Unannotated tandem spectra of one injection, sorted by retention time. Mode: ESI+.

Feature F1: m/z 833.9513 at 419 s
818.6075 (100)
809.5883 (9)
789.6125 (5)
775.6030 (27)
774.5096 (3)
760.5867 (10)
677.5480 (9)
650.5180 (5)
184.0732 (22)

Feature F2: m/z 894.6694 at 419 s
894.6697 (18)
848.6171 (76)
836.6159 (100)
833.5859 (7)
818.6092 (5)
790.6056 (2)
775.6053 (4)
184.0730 (20)

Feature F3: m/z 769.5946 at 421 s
628.5378 (100)
627.5363 (37)
626.5538 (2)
342.3102 (12)
341.3067 (18)

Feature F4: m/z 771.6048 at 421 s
769.5586 (6)
630.5503 (95)
629.5455 (16)
628.5397 (100)
627.5357 (8)
342.3098 (13)
341.3072 (12)
184.0733 (3)

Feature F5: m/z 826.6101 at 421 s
826.6201 (72)
813.6210 (100)
768.5557 (14)
627.5344 (14)
185.0770 (6)
184.0740 (32)

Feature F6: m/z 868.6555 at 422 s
868.6558 (17)
862.6335 (26)
810.6020 (100)
184.0735 (13)

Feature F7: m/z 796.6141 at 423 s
794.5751 (16)
655.5564 (72)
654.5549 (11)
653.5503 (100)
184.0731 (13)

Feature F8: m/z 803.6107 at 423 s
803.6219 (41)
796.5938 (100)
794.5778 (3)
745.5930 (37)
744.5872 (4)
737.5095 (3)
655.5567 (87)
654.5533 (12)
653.5511 (17)
604.5393 (7)
184.0732 (16)

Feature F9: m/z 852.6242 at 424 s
852.6254 (51)
806.5698 (100)
803.6245 (3)
796.5849 (2)
794.5796 (39)
748.6121 (2)
745.5885 (3)
665.5498 (78)
653.5490 (25)
184.0726 (13)

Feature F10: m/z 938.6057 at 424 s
938.6064 (48)
852.6254 (70)
806.5707 (41)
794.5872 (61)
792.5054 (3)
744.5864 (100)
665.5503 (30)
653.5503 (43)
603.5339 (18)
195.0372 (4)
184.0734 (14)

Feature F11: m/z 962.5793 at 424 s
962.5815 (18)
938.6495 (6)
938.5992 (33)
852.6252 (21)
806.5767 (12)
794.5843 (21)
768.5578 (17)
744.5862 (100)
665.5513 (10)
653.5495 (10)
627.5331 (10)
603.5346 (19)
195.0346 (4)
184.0728 (5)

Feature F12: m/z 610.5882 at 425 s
610.5888 (100)
608.6635 (1)
575.4945 (2)
552.5359 (2)
534.5248 (21)
516.5148 (3)
504.5168 (1)
282.2803 (8)
264.2694 (55)
252.2684 (6)
59.0633 (30)

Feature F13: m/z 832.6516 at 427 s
824.6177 (100)
774.6004 (27)
773.5121 (7)
649.5175 (7)
184.0724 (22)

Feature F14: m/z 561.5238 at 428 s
561.5209 (100)
543.5092 (2)
516.5179 (38)
305.2861 (3)
279.2667 (11)
265.2501 (2)
265.2412 (1)
264.2686 (58)
247.2437 (1)
237.0840 (12)
195.0357 (32)
135.1178 (2)
95.0870 (1)
83.0853 (1)
69.0348 (2)
67.0564 (1)

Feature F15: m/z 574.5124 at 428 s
574.5144 (100)
561.5221 (79)
543.4984 (2)
516.5159 (14)
305.2840 (3)
279.2722 (7)
264.2690 (27)
237.0829 (3)
195.0349 (11)

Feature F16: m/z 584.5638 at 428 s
584.5577 (34)
574.5116 (100)
566.5474 (16)
561.5242 (36)
516.5102 (7)
300.2971 (3)
282.2781 (5)
264.2682 (11)
195.0329 (2)

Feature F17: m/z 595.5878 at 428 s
595.5914 (4)
584.6017 (5)
584.5605 (55)
574.5159 (100)
566.5455 (35)
561.5245 (59)
516.5220 (11)
318.2971 (9)
300.2927 (5)
282.2779 (13)
279.2679 (4)
264.2688 (17)
59.0622 (3)

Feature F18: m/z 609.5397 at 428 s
609.5314 (30)
595.5937 (4)
592.5016 (10)
591.4992 (23)
584.5657 (14)
584.5365 (2)
574.4940 (67)
573.4852 (100)
566.5558 (10)
561.5242 (10)
340.2935 (5)
339.2909 (11)
338.2784 (15)
337.2746 (58)
335.2598 (5)
313.2741 (8)
312.2617 (12)
311.2588 (68)
310.2471 (4)
309.2399 (8)
263.2333 (3)
245.2272 (2)
235.2175 (2)

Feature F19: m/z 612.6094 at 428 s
609.5234 (56)
608.5213 (48)
595.5818 (6)
592.5026 (22)
591.4984 (25)
584.5688 (17)
574.5635 (4)
574.4975 (100)
574.4424 (5)
573.5172 (8)
573.4860 (97)
566.5448 (11)
561.5491 (5)
561.5197 (6)
536.5377 (5)
340.2955 (8)
339.2916 (14)
338.2789 (26)
337.2731 (79)
335.2652 (7)
314.2783 (8)
313.2766 (6)
312.2615 (38)
311.2593 (55)
310.2484 (4)
309.2409 (5)
60.0681 (3)
59.0631 (22)

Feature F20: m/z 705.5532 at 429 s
705.5546 (100)
612.5953 (17)
612.5560 (9)
609.5213 (9)
608.5284 (13)
592.5018 (6)
591.4926 (4)
584.5583 (4)
574.4922 (25)
573.4852 (17)
566.5471 (4)
564.5413 (61)
563.5339 (8)
562.5235 (3)
561.5267 (3)
392.2863 (4)
365.2647 (4)
342.2980 (4)
341.2931 (4)
340.2951 (4)
339.2891 (7)
338.2791 (6)
337.2745 (13)
315.2805 (5)
314.2765 (9)
313.2711 (4)
312.2610 (6)
311.2572 (9)

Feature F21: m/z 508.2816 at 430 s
508.2799 (100)
392.2927 (67)
311.2362 (2)
294.3152 (55)
149.0232 (3)
129.0714 (2)

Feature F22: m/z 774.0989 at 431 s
770.5974 (96)
629.5507 (100)
341.3042 (2)
184.0729 (26)

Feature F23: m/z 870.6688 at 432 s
870.6672 (22)
814.6241 (72)
814.5103 (15)
813.6233 (5)
812.6166 (100)
798.5459 (3)
184.0729 (19)

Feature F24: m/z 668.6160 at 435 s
668.6199 (41)
634.5390 (37)
617.5146 (49)
599.5052 (69)
543.4725 (2)
525.4738 (3)
339.2900 (7)
337.2748 (100)
335.2580 (5)
311.2939 (6)
283.2632 (5)
263.2347 (4)
245.2252 (4)

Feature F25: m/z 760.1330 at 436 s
741.6500 (3)
668.6190 (71)
668.5775 (27)
668.5395 (37)
634.5414 (24)
618.5513 (18)
617.5165 (43)
599.5031 (58)
525.4705 (3)
339.2910 (3)
337.2739 (52)
335.2574 (3)
311.2970 (16)
283.2634 (15)
185.0771 (3)
184.0734 (100)

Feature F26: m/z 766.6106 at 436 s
762.6024 (100)
625.5540 (11)
389.3052 (32)
378.2772 (13)
186.0780 (4)
185.0766 (3)
184.0734 (85)

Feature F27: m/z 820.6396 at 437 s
820.6292 (70)
788.6199 (11)
762.6028 (100)
679.5661 (3)
184.0736 (27)

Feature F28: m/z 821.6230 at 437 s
821.6307 (86)
763.6060 (100)
762.6038 (49)
680.5705 (3)
185.0764 (3)
184.0733 (28)

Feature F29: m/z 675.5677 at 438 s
675.5635 (5)
611.5468 (46)
599.5925 (4)
599.5041 (93)
596.5342 (5)
579.5354 (100)
579.4929 (6)
561.4880 (13)
337.2704 (6)
307.2998 (16)
299.2619 (3)
59.0640 (6)

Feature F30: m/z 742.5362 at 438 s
742.5400 (48)
732.5923 (53)
720.5578 (22)
699.4996 (4)
601.5189 (5)
579.5347 (100)
184.0729 (16)
164.0091 (3)

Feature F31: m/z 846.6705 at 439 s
846.6702 (26)
811.6656 (5)
788.6163 (100)
184.0735 (14)

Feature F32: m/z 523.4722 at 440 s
523.4724 (100)
510.3040 (85)
510.2743 (24)
123.1166 (3)
95.0857 (2)
57.0730 (6)

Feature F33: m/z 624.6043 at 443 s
624.6031 (100)
566.5505 (2)
548.5407 (15)
530.5297 (2)
518.5260 (1)
284.2961 (1)
282.2802 (6)
264.2696 (35)
252.2688 (4)
59.0637 (24)

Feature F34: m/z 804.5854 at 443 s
804.5929 (92)
796.5861 (55)
790.6241 (3)
746.5684 (13)
745.4765 (3)
663.5698 (3)
655.5660 (100)
621.4847 (3)
605.5480 (16)
418.3067 (4)
387.2899 (8)
184.0721 (3)

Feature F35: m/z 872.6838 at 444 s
814.6317 (100)
687.6289 (4)
184.0728 (22)

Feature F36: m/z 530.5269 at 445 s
530.5331 (30)
389.0638 (3)
371.0543 (22)
264.2683 (42)
195.0355 (100)

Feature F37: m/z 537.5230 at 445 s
537.5237 (39)
530.5294 (48)
389.0621 (7)
371.0569 (20)
264.2684 (100)
195.0356 (43)

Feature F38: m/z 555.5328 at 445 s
555.5364 (9)
537.5225 (100)
530.5295 (43)
389.0754 (4)
371.0570 (17)
313.2751 (52)
264.2686 (65)
195.0351 (23)
57.0731 (3)

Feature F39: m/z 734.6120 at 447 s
717.5482 (6)
699.5319 (2)
663.4960 (100)
658.5403 (31)
641.5160 (19)
623.5018 (10)
593.5511 (15)
588.5352 (7)
555.5332 (23)
537.5258 (27)
389.3054 (10)
387.2884 (2)
385.2746 (8)
313.2744 (48)
311.2377 (4)
293.2253 (3)
184.0730 (39)

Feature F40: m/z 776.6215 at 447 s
776.6146 (100)
746.5822 (28)
734.5772 (4)
663.4995 (1)
635.5398 (3)
605.5502 (38)
537.5235 (1)
392.2921 (5)
385.2742 (11)
184.0728 (17)

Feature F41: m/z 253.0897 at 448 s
253.0894 (10)
217.0181 (5)
195.0363 (100)
152.9893 (2)
134.9783 (3)
116.9686 (34)
59.0638 (40)

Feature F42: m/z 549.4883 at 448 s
549.4899 (74)
547.8081 (2)
531.5336 (25)
519.5336 (7)
283.2829 (13)
282.2790 (10)
265.2723 (89)
264.2687 (93)
253.2727 (6)
253.0898 (11)
252.2677 (8)
195.0351 (100)

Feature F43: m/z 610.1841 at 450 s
610.1849 (100)
593.1584 (1)
577.1282 (2)
575.5026 (4)
489.0559 (2)
418.9952 (1)
415.0375 (3)
411.0475 (2)
400.9857 (4)
371.1015 (2)
355.0712 (46)
339.2911 (1)
337.2726 (1)
326.9680 (1)
313.2740 (2)
311.2605 (1)
299.0612 (3)
285.0094 (3)
281.0512 (6)
266.9987 (6)
239.0953 (2)
221.0844 (6)
217.0180 (13)
147.0645 (2)
73.0492 (1)

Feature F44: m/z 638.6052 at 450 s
638.6089 (100)
610.5472 (1)
610.1849 (41)
577.1298 (1)
575.5041 (2)
489.0602 (1)
418.9956 (2)
415.0366 (2)
400.9851 (3)
371.1000 (1)
355.0705 (24)
344.9755 (1)
313.2748 (1)
311.2954 (15)
299.0626 (4)
285.0111 (5)
283.2633 (14)
281.0517 (2)
267.0024 (2)
239.0948 (3)
221.0851 (2)

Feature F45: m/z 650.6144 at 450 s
650.6226 (7)
638.6084 (100)
610.1842 (17)
355.0708 (5)
311.2935 (22)
283.2635 (18)

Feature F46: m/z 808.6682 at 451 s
806.0259 (3)
799.6687 (100)
799.5969 (8)
799.5537 (5)
792.5900 (30)
790.6560 (21)
749.5107 (8)
667.5674 (12)
658.5833 (8)
651.5385 (8)
628.6042 (9)
625.5166 (5)
610.5901 (3)
406.3085 (2)
387.2892 (4)
262.2538 (3)
184.0728 (43)

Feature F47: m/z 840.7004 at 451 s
837.9922 (4)
830.6502 (100)
830.5507 (21)
808.5886 (86)
799.6685 (18)
792.5859 (4)
790.6599 (7)
782.5737 (34)
772.5867 (5)
771.4979 (4)
749.5127 (4)
667.5682 (5)
631.5651 (7)
628.6075 (3)
625.5131 (3)
185.0760 (5)
184.0732 (85)

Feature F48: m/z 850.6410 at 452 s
850.6348 (41)
840.6476 (100)
830.6519 (10)
830.5705 (2)
808.5826 (6)
792.5899 (11)
782.5718 (7)
651.5437 (4)
184.0732 (15)

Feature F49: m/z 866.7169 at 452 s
850.6309 (100)
850.5526 (7)
840.6468 (76)
833.4220 (2)
830.6806 (2)
830.6424 (6)
808.6874 (3)
808.6379 (2)
808.5901 (23)
792.6439 (3)
792.5905 (28)
790.6540 (8)
790.5161 (3)
782.5696 (5)
768.5808 (3)
651.5659 (5)
651.5295 (8)
628.6062 (4)
406.3072 (2)
387.2884 (6)
185.0770 (5)
184.0731 (28)

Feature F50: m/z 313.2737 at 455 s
313.2741 (100)
257.2463 (3)
239.2338 (3)
237.0832 (17)
195.0360 (49)
149.0248 (3)
95.0848 (1)
91.0549 (2)
85.1033 (1)
71.0879 (3)
57.0724 (3)
57.0371 (1)

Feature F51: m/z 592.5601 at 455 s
574.5555 (3)
313.2748 (100)
237.0846 (10)
195.0342 (12)
149.0248 (2)

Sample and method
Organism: Rattus norvegicus
Preparation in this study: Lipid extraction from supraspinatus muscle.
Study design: Rats received bilateral rotator cuff tears of the supraspinatus muscle. Muscle lipidomes were profiled at 0, 10, 30 and 60 days after surgery to follow changes over time.
Material: supraspinatus muscle
Setting: right shoulder
Time: 0 days after surgery
Health: rotator cuff tear
Study: Metabolomics Workbench ST000666 - GNPS - Rat Rotator Cuff Lipidomics
Repository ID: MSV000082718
